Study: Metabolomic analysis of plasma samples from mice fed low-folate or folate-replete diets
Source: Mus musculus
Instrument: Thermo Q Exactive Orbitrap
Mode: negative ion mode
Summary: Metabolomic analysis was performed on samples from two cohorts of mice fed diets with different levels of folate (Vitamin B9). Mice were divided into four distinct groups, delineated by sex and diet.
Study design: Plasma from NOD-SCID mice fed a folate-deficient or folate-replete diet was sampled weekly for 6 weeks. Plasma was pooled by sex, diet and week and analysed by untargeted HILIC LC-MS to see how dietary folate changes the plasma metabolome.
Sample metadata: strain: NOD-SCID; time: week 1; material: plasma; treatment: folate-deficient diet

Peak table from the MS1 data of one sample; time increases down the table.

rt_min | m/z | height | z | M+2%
12.85 | 239.017 | 6.5e4 | - | -
12.85 | 216.929 | 4.7e4 | - | -
12.87 | 282.253 | 3.4e4 | - | -
12.89 | 312.892 | 4.3e4 | - | -
12.91 | 125.900 | 2.8e5 | - | -
12.91 | 206.047 | 6.5e4 | - | -
12.91 | 211.098 | 3.7e4 | - | -
12.91 | 163.074 | 3.5e4 | - | -
12.93 | 208.935 | 9.6e4 | - | -
12.93 | 159.114 | 6.6e4 | - | -
12.93 | 861.557 | 4.0e4 | - | -
12.93 | 396.867 | 3.4e4 | - | -
12.95 | 139.007 | 1.2e5 | - | -
12.95 | 406.904 | 7.6e4 | - | -
12.95 | 194.906 | 6.5e4 | - | -
12.95 | 191.030 | 5.7e4 | - | -
12.95 | 210.932 | 3.8e4 | - | -
12.95 | 370.870 | 3.3e4 | - | -
12.97 | 174.947 | 2.0e5 | - | -
12.97 | 173.958 | 1.6e5 | - | -
12.97 | 298.914 | 8.3e4 | 1 | -
12.97 | 224.916 | 6.0e4 | - | -
12.97 | 158.944 | 5.0e4 | - | -
12.97 | 306.077 | 4.7e4 | - | -
12.99 | 293.892 | 3.3e4 | - | -
13.01 | 170.997 | 1.5e5 | - | -
13.01 | 154.063 | 8.3e4 | - | -
13.01 | 286.913 | 3.4e4 | - | -
13.05 | 292.892 | 1.7e5 | - | -
13.05 | 174.955 | 1.2e5 | - | -
13.05 | 196.929 | 6.4e4 | - | -
13.05 | 233.925 | 6.1e4 | - | -
13.05 | 257.925 | 5.8e4 | - | -
13.07 | 232.925 | 3.5e5 | - | -
13.07 | 336.899 | 1.4e5 | - | -
13.07 | 162.961 | 1.2e5 | - | -
13.07 | 310.903 | 8.8e4 | - | -
13.07 | 320.896 | 4.4e4 | - | -
13.07 | 234.922 | 3.3e4 | - | -
13.09 | 156.944 | 8.8e4 | - | -
